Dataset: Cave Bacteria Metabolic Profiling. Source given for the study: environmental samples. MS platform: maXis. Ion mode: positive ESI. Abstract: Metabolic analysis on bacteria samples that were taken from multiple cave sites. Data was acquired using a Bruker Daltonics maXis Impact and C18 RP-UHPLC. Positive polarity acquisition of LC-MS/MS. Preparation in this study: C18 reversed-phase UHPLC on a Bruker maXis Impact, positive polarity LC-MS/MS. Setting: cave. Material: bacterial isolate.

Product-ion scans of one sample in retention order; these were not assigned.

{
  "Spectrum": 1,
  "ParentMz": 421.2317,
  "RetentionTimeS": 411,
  "peak_list": [[114.0967, 10], [120.0815, 22], [142.0998, 10], [146.9811, 50], [149.0217, 9], [166.0857, 11], [203.0428, 17], [211.1417, 13], [221.0546, 54], [309.1660, 9], [321.1419, 41], [322.1449, 15], [419.1732, 13], [421.2296, 100]]
}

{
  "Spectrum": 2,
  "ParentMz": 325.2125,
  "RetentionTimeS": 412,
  "peak_list": [[95.0856, 12], [97.1047, 18], [109.0641, 10], [116.0713, 11], [146.1084, 11], [147.1217, 12], [153.0338, 12], [160.1246, 11], [166.0850, 11], [182.1538, 10], [223.0946, 18], [285.1794, 16], [323.1960, 17], [325.2127, 100]]
}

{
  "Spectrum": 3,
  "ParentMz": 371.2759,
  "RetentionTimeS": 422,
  "peak_list": [[79.0543, 5], [125.0954, 6], [151.1439, 6], [161.1273, 6], [175.1087, 5], [176.9786, 10], [233.1970, 5], [245.2165, 6], [255.2274, 7], [295.1457, 5], [327.2310, 6], [328.2313, 11], [329.2354, 6], [371.2755, 100]]
}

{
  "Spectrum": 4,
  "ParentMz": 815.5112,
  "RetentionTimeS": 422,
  "peak_list": [[155.0074, 4], [199.1833, 4], [212.1087, 4], [254.9036, 4], [386.6875, 4], [418.0855, 4], [431.1265, 4], [455.1779, 4], [520.5480, 4], [561.3114, 4], [586.2676, 4], [732.9713, 4], [812.9094, 5], [815.5084, 100]]
}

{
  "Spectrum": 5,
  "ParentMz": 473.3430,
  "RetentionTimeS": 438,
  "peak_list": [[107.0845, 4], [162.1330, 4], [173.1348, 5], [176.1159, 5], [177.1361, 6], [197.0346, 4], [218.1659, 7], [220.0441, 4], [220.1795, 10], [221.1836, 6], [264.1695, 32], [265.1739, 6], [339.2125, 5], [473.3442, 100]]
}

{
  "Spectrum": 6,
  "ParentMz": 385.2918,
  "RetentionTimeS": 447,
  "peak_list": [[97.0643, 4], [131.0835, 4], [152.9945, 4], [171.9535, 3], [202.1115, 3], [239.1628, 4], [257.1107, 3], [324.3275, 4], [327.2289, 10], [328.2292, 4], [337.2279, 3], [343.1794, 3], [355.2474, 3], [385.2917, 100]]
}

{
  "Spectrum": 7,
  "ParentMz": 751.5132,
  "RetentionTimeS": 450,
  "peak_list": [[82.9450, 5], [89.0642, 4], [97.1035, 4], [133.0847, 4], [134.8355, 4], [227.1117, 4], [249.1259, 4], [321.2380, 7], [327.2300, 5], [330.1667, 4], [343.2239, 6], [432.0143, 4], [443.1409, 4], [751.5140, 100]]
}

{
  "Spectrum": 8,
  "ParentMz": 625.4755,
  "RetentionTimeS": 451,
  "peak_list": [[289.9436, 3], [327.2278, 11], [328.2321, 3], [393.9687, 5], [475.9929, 3], [477.9864, 7], [540.0047, 13], [541.0043, 5], [558.0167, 5], [559.0187, 3], [622.0276, 100], [623.0303, 45]]
}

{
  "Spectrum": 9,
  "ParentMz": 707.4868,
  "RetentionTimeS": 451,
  "peak_list": [[89.0582, 2], [133.0863, 2], [134.0887, 1], [151.1145, 1], [184.8870, 2], [222.1426, 1], [227.1267, 1], [238.0206, 1], [316.2910, 1], [322.2400, 1], [327.2290, 2], [343.2181, 3], [496.5589, 1], [707.4885, 100]]
}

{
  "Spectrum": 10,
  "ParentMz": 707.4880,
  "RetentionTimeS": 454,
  "peak_list": [[89.0604, 8], [178.1166, 10], [245.0951, 7], [280.1617, 8], [321.2374, 14], [327.2269, 11], [328.2290, 9], [343.2269, 19], [347.1862, 7], [371.2239, 8], [406.2937, 7], [459.1414, 7], [704.9695, 8], [707.4907, 100]]
}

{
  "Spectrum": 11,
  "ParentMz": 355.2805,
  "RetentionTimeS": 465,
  "peak_list": [[88.0783, 13], [99.0632, 11], [133.0457, 10], [173.1285, 10], [200.8560, 10], [217.8882, 10], [229.0961, 11], [229.1262, 10], [299.1203, 11], [313.2160, 11], [328.8029, 12], [329.2139, 10], [340.3609, 10], [355.2790, 100]]
}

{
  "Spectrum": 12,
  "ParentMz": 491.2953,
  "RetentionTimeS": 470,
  "peak_list": [[95.0810, 8], [126.0308, 9], [151.0754, 9], [173.0761, 9], [199.1499, 8], [210.1129, 10], [237.1750, 8], [251.0811, 11], [296.9720, 8], [327.2212, 10], [351.2376, 8], [363.2684, 9], [488.3500, 9], [491.2949, 100]]
}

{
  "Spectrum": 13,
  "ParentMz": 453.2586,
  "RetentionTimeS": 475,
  "peak_list": [[84.0804, 13], [95.0887, 11], [139.1204, 10], [160.9331, 11], [171.1179, 13], [176.1044, 11], [184.8842, 10], [186.0511, 10], [192.9352, 10], [258.0295, 10], [315.1855, 10], [356.1435, 10], [409.2670, 11], [453.2568, 100]]
}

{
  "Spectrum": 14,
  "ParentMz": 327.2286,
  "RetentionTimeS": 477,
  "peak_list": [[93.0731, 15], [95.0849, 14], [98.0676, 10], [101.0066, 9], [111.1184, 12], [121.1007, 10], [135.0756, 10], [158.9700, 11], [182.0814, 10], [187.1067, 10], [188.0301, 10], [201.1857, 10], [325.2081, 10], [327.2268, 100]]
}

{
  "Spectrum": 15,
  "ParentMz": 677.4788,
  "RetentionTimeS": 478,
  "peak_list": [[133.0852, 6], [144.0662, 5], [197.0123, 5], [291.2317, 8], [292.2063, 5], [305.2440, 11], [351.2486, 33], [351.7121, 6], [352.2498, 11], [359.2486, 5], [395.8287, 6], [421.3963, 5], [549.2689, 5], [677.4776, 100]]
}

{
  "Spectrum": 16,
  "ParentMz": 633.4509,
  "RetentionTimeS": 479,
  "peak_list": [[89.0604, 2], [133.0893, 4], [201.1322, 2], [301.1418, 2], [305.2444, 3], [307.2367, 2], [321.2299, 3], [327.2272, 4], [327.2801, 2], [330.2607, 2], [351.2478, 7], [355.2213, 2], [454.7736, 2], [633.4523, 100]]
}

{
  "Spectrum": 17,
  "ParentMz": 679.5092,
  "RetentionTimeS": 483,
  "peak_list": [[305.2428, 18], [349.2348, 4], [349.2697, 10], [351.2502, 100], [352.2526, 22], [353.2539, 4], [677.4781, 9]]
}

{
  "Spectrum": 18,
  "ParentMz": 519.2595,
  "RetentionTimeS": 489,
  "peak_list": [[148.0634, 3], [229.1531, 3], [251.0450, 11], [262.1971, 3], [307.1065, 28], [308.1124, 8], [351.2445, 4], [363.1720, 21], [364.1715, 7], [365.1926, 4], [369.1259, 3], [419.2306, 6], [420.2357, 7], [519.2587, 100]]
}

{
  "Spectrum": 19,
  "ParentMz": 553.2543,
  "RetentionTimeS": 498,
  "peak_list": [[95.0868, 7], [119.0889, 7], [211.1487, 5], [219.1076, 5], [230.1082, 5], [230.1567, 5], [261.1393, 5], [266.0673, 5], [289.2474, 5], [301.1440, 5], [303.2358, 9], [327.2299, 5], [419.1817, 10], [553.2540, 100]]
}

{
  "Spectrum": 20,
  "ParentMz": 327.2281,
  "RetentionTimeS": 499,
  "peak_list": [[99.0821, 14], [103.0747, 12], [107.0846, 12], [136.0639, 12], [139.1183, 13], [147.0615, 13], [149.1322, 12], [151.0780, 12], [168.0583, 13], [197.1296, 12], [206.1500, 13], [325.2143, 15], [325.2719, 16], [327.2271, 100]]
}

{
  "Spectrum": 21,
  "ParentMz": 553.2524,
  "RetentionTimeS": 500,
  "peak_list": [[89.0623, 9], [119.0879, 8], [120.0038, 7], [201.0421, 7], [229.1522, 9], [250.1781, 8], [266.1743, 7], [278.0001, 7], [284.8156, 7], [301.1392, 7], [327.2295, 8], [419.1878, 7], [551.3326, 11], [553.2534, 100]]
}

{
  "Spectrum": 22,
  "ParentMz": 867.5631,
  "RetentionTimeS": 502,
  "peak_list": [[142.0247, 33], [151.0852, 30], [166.0338, 29], [168.0644, 100], [184.0329, 44], [193.0975, 61], [206.0194, 25], [248.0323, 34], [249.0644, 30], [266.0444, 41], [284.0530, 34], [291.0734, 62], [309.0839, 54], [327.0943, 78]]
}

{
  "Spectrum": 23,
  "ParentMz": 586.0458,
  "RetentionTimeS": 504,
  "peak_list": [[181.1305, 15], [190.1566, 14], [228.0923, 13], [244.1469, 13], [258.7324, 15], [301.1380, 25], [351.9805, 13], [394.0668, 14], [435.1889, 13], [455.9738, 16], [475.9859, 14], [558.0161, 100], [583.3854, 14], [586.0446, 50]]
}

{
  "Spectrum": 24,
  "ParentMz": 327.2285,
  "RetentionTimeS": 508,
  "peak_list": [[91.0581, 11], [94.0720, 13], [95.0888, 15], [156.0933, 10], [186.2213, 12], [194.8728, 12], [196.8674, 13], [209.1288, 11], [230.8687, 11], [263.8994, 12], [283.1486, 19], [284.2090, 14], [325.2136, 23], [327.2310, 100]]
}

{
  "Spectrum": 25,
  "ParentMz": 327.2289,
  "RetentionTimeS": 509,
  "peak_list": [[97.0977, 15], [98.9931, 13], [107.0907, 11], [133.1054, 15], [151.1106, 12], [155.0792, 12], [165.1718, 11], [183.1156, 11], [186.1135, 12], [206.1129, 13], [227.1747, 12], [245.0361, 11], [294.2314, 11], [327.2291, 100]]
}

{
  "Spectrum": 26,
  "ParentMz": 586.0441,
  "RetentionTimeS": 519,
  "peak_list": [[140.0703, 12], [147.0879, 15], [165.0644, 13], [301.1438, 22], [327.2344, 12], [331.9496, 22], [413.9742, 13], [433.7387, 14], [440.0122, 13], [455.9905, 14], [475.9898, 32], [558.0165, 100], [559.0244, 13], [586.0474, 48]]
}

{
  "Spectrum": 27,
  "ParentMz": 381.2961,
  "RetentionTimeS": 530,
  "peak_list": [[97.0644, 75], [100.0818, 90], [119.0845, 77], [126.9699, 70], [130.0751, 68], [133.9852, 67], [145.1059, 67], [153.1249, 68], [157.1117, 83], [214.1429, 72], [215.2607, 100], [295.2175, 77], [338.3450, 88], [379.3663, 74]]
}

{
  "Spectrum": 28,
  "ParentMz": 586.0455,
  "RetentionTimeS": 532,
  "peak_list": [[111.0472, 12], [309.9409, 11], [413.9664, 13], [414.0326, 12], [416.9645, 13], [433.1844, 12], [456.0079, 13], [475.1833, 11], [475.9906, 21], [558.0154, 100], [559.0157, 27], [583.4122, 18], [584.4131, 14], [586.0445, 50]]
}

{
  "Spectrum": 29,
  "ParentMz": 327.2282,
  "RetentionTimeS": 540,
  "peak_list": [[91.0543, 12], [93.0702, 13], [103.0545, 13], [107.0866, 13], [115.9643, 11], [121.0972, 12], [130.0501, 14], [167.1421, 11], [218.1054, 12], [221.1162, 11], [237.0343, 11], [237.2394, 12], [243.2595, 12], [327.2300, 100]]
}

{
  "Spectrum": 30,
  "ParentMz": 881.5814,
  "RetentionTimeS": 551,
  "peak_list": [[126.0548, 16], [142.0258, 33], [166.0275, 35], [168.0653, 100], [184.0345, 72], [193.0971, 49], [248.0332, 38], [249.0616, 26], [266.0404, 46], [284.0519, 46], [291.0737, 76], [292.0794, 17], [309.0828, 71], [327.0930, 56]]
}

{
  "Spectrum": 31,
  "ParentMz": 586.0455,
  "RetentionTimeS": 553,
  "peak_list": [[270.9230, 7], [287.9467, 9], [301.1401, 7], [327.2308, 10], [331.9488, 7], [365.2748, 7], [393.9697, 14], [413.9739, 11], [455.9894, 10], [475.9899, 14], [495.9983, 11], [558.0112, 100], [559.0164, 21], [586.0453, 44]]
}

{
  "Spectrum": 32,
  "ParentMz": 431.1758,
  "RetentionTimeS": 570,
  "peak_list": [[86.0252, 2], [145.1057, 2], [159.0748, 2], [190.8944, 2], [195.9950, 2], [383.2704, 2], [401.1712, 2], [413.1451, 2], [415.1429, 9], [416.1542, 9], [418.1520, 3], [429.3135, 3], [429.3694, 2], [431.1761, 100]]
}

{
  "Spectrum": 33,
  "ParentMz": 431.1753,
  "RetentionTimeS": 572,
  "peak_list": [[113.0966, 10], [123.1165, 15], [126.0642, 8], [181.1249, 9], [193.1613, 9], [194.9930, 9], [214.9928, 8], [250.9076, 8], [388.1149, 11], [393.2775, 8], [416.1489, 15], [429.2487, 13], [429.3064, 14], [431.1767, 100]]
}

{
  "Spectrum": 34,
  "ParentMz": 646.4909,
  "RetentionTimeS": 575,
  "peak_list": [[137.0625, 6], [140.0657, 6], [190.9054, 6], [193.9550, 6], [235.1442, 6], [254.1580, 6], [280.1680, 6], [321.2555, 6], [343.2194, 6], [412.7089, 7], [491.1868, 6], [501.3446, 6], [535.1883, 6], [646.4922, 100]]
}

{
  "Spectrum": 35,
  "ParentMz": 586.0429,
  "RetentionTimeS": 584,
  "peak_list": [[127.0077, 7], [135.1158, 7], [175.0295, 7], [177.1264, 8], [233.1359, 6], [393.9689, 16], [413.9769, 9], [421.3263, 6], [455.9836, 8], [475.9918, 17], [493.9908, 7], [558.0120, 100], [559.0204, 21], [586.0438, 45]]
}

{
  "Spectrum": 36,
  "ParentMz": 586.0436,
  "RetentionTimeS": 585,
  "peak_list": [[96.9859, 8], [201.1431, 8], [290.9211, 9], [297.1874, 8], [351.9567, 11], [393.9669, 17], [413.2703, 8], [413.9746, 13], [455.9836, 19], [475.9862, 21], [493.9962, 10], [558.0114, 100], [559.0124, 21], [586.0427, 43]]
}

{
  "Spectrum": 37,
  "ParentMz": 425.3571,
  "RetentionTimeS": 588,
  "peak_list": [[121.9647, 4], [139.1719, 5], [157.1277, 5], [161.0336, 4], [171.1134, 5], [185.0083, 4], [196.0571, 5], [199.0034, 6], [211.1309, 5], [240.0854, 4], [256.3204, 4], [260.0765, 6], [274.0399, 4], [425.3578, 100]]
}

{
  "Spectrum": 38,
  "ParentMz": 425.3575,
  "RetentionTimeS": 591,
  "peak_list": [[84.0456, 6], [87.0514, 7], [95.0924, 8], [107.0493, 8], [123.1223, 6], [124.0876, 6], [139.0758, 8], [149.1051, 7], [173.1308, 8], [214.9956, 7], [258.0578, 6], [308.8405, 6], [399.3197, 7], [425.3547, 100]]
}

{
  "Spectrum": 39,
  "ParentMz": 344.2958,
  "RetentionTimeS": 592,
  "peak_list": [[97.0975, 9], [105.0342, 10], [121.1020, 18], [135.1147, 13], [163.0833, 11], [195.1166, 9], [223.1269, 8], [259.2086, 11], [287.2318, 14], [315.2638, 8], [328.2587, 11], [329.2710, 14], [330.2723, 8], [344.2942, 100]]
}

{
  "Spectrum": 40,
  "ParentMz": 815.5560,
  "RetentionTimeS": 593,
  "peak_list": [[99.0937, 5], [115.0748, 9], [117.0909, 13], [175.1334, 8], [389.2592, 6], [447.2865, 7], [448.2947, 5], [467.2980, 6], [505.3355, 6], [563.3724, 6], [622.4215, 5], [680.4496, 5], [737.5011, 5], [815.5557, 100]]
}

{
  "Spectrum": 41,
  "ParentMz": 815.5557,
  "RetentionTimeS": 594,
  "peak_list": [[117.0927, 9], [157.1008, 8], [175.1342, 19], [186.1228, 12], [233.1750, 9], [313.1932, 8], [331.2025, 7], [389.2492, 13], [447.2938, 9], [505.3258, 9], [621.4020, 9], [679.4600, 8], [738.5049, 9], [815.5524, 100]]
}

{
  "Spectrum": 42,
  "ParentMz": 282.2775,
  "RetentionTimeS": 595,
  "peak_list": [[81.0746, 66], [107.0843, 100], [129.0735, 59], [169.1017, 85], [171.0795, 80], [171.1143, 81], [187.1102, 79], [187.1516, 66], [196.1230, 71], [197.1292, 65], [201.1251, 62], [220.8790, 64], [242.1721, 65], [268.1435, 61]]
}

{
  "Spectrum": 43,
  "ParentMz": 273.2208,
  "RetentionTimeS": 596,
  "peak_list": [[86.0953, 15], [105.0699, 30], [107.0858, 15], [135.0778, 25], [135.1135, 22], [143.0841, 28], [145.0990, 15], [188.1196, 28], [200.1521, 20], [201.1583, 35], [203.1412, 19], [217.1539, 15], [239.0734, 15], [273.2174, 100]]
}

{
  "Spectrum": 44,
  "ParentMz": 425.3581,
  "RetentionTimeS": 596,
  "peak_list": [[95.0842, 10], [121.0883, 9], [124.0835, 12], [149.0470, 9], [156.1774, 8], [171.1237, 7], [189.1299, 8], [196.0117, 8], [205.2010, 7], [255.0961, 8], [284.1982, 7], [333.2180, 11], [386.3079, 8], [425.3587, 100]]
}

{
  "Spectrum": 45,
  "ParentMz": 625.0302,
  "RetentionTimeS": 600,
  "peak_list": [[393.9683, 3], [455.9864, 3], [475.9910, 3], [477.9882, 6], [540.0033, 13], [541.0051, 3], [558.0137, 4], [622.0275, 100], [623.0294, 34]]
}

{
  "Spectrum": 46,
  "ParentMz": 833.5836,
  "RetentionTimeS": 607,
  "peak_list": [[115.0752, 36], [117.0916, 51], [157.1237, 32], [175.1335, 64], [186.1219, 44], [389.2492, 100], [447.2899, 65], [448.2924, 33], [505.3368, 51], [563.3773, 54], [621.4099, 44], [679.4589, 40], [680.4631, 32], [737.4927, 35]]
}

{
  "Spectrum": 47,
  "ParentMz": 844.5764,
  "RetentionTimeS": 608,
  "peak_list": [[99.0814, 6], [117.0909, 11], [175.1301, 7], [331.2114, 8], [389.2490, 9], [447.2941, 9], [448.2989, 7], [505.3340, 11], [563.3735, 8], [621.4179, 5], [679.4507, 7], [680.4590, 6], [795.5410, 4], [844.5765, 100]]
}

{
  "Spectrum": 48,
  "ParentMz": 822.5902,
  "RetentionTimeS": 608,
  "peak_list": [[87.0432, 59], [99.0820, 26], [108.0856, 100], [115.0764, 60], [117.0902, 82], [137.1055, 75], [157.1209, 34], [166.1265, 31], [175.1342, 69], [190.9053, 27], [195.1471, 31], [233.1740, 42], [309.2217, 34], [819.6074, 20]]
}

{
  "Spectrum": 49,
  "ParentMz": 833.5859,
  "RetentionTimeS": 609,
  "peak_list": [[108.0842, 45], [115.0741, 35], [117.0900, 100], [175.1311, 56], [186.1245, 51], [233.1734, 74], [389.2491, 65], [447.2892, 79], [505.3334, 72], [506.3316, 33], [563.3729, 71], [621.4165, 59], [622.4199, 44], [679.4559, 69]]
}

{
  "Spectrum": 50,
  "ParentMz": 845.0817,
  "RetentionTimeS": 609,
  "peak_list": [[99.0793, 6], [117.0909, 9], [118.0918, 5], [157.1020, 6], [215.1433, 7], [215.1638, 5], [233.1796, 4], [389.2478, 9], [447.2943, 8], [505.3440, 6], [563.3701, 5], [739.4941, 4], [843.5812, 5], [845.0761, 100]]
}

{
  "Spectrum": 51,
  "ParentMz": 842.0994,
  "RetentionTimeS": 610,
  "peak_list": [[99.0813, 69], [115.0753, 67], [117.0896, 98], [186.1225, 63], [251.1816, 54], [331.2028, 54], [389.2413, 57], [447.2933, 54], [505.3350, 100], [563.3740, 66], [564.3715, 60], [621.4118, 66], [622.4187, 67], [679.4589, 79]]
}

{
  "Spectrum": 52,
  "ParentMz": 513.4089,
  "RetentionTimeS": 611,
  "peak_list": [[109.1034, 9], [129.0544, 7], [154.0829, 7], [174.1366, 7], [257.0689, 7], [303.1936, 7], [309.8107, 7], [316.1916, 8], [331.9710, 7], [343.2231, 8], [385.8313, 9], [433.3491, 7], [469.3227, 9], [513.4104, 100]]
}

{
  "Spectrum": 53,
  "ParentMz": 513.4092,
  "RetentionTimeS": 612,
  "peak_list": [[120.0646, 7], [121.1013, 8], [131.0833, 6], [256.2591, 5], [257.2729, 5], [283.2626, 5], [343.2120, 7], [343.2394, 6], [344.2217, 6], [347.2858, 6], [396.3423, 5], [469.3250, 6], [511.3613, 7], [513.4115, 100]]
}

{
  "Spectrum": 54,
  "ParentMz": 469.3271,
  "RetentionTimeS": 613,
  "peak_list": [[112.1137, 64], [125.9370, 54], [128.1077, 49], [170.1024, 49], [180.9911, 47], [185.0084, 52], [225.2191, 56], [313.2682, 55], [378.1895, 46], [411.1637, 53], [427.1377, 47], [432.1086, 47], [467.3338, 49], [469.3307, 100]]
}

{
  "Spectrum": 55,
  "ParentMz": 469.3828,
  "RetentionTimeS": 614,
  "peak_list": [[83.0862, 4], [121.0686, 7], [129.0770, 5], [198.1464, 5], [224.1257, 5], [238.1185, 5], [247.1529, 5], [299.1216, 4], [316.2552, 4], [321.1344, 4], [329.1485, 5], [467.3215, 5], [467.5292, 8], [469.3831, 100]]
}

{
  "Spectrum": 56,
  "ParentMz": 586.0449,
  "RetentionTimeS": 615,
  "peak_list": [[138.0113, 7], [147.0155, 7], [154.1348, 8], [165.0055, 7], [183.1476, 7], [287.9447, 10], [331.9484, 7], [475.9916, 16], [476.2146, 7], [495.9934, 9], [558.0154, 100], [559.0179, 11], [583.4180, 10], [586.0459, 38]]
}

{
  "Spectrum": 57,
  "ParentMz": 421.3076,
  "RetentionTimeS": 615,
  "peak_list": [[133.0914, 7], [139.1110, 5], [146.1033, 6], [167.0108, 6], [176.0119, 6], [203.0421, 5], [281.0637, 6], [309.1794, 9], [321.1380, 6], [330.1627, 5], [351.1862, 11], [365.2440, 24], [366.2477, 17], [421.3054, 100]]
}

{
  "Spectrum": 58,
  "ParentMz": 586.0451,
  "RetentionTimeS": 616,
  "peak_list": [[101.9917, 13], [125.9887, 12], [177.1254, 15], [267.1021, 12], [329.9561, 13], [393.9706, 19], [417.8087, 12], [455.9852, 15], [475.9937, 23], [557.9204, 13], [558.0130, 100], [559.0087, 21], [560.0199, 15], [586.0429, 63]]
}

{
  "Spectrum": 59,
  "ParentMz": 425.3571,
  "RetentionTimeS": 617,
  "peak_list": [[125.0626, 10], [135.1194, 9], [136.0660, 11], [154.9948, 9], [158.9946, 8], [171.0032, 8], [173.0106, 9], [185.1144, 8], [193.2001, 10], [197.0623, 10], [245.1506, 10], [306.2228, 9], [422.3185, 8], [425.3575, 100]]
}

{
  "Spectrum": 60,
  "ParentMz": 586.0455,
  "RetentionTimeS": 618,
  "peak_list": [[125.9918, 13], [203.0931, 10], [215.1357, 14], [226.9767, 11], [349.9558, 13], [351.2273, 12], [393.9758, 11], [413.9729, 22], [414.0152, 10], [475.9925, 24], [495.9932, 10], [558.0154, 100], [559.0123, 19], [586.0450, 49]]
}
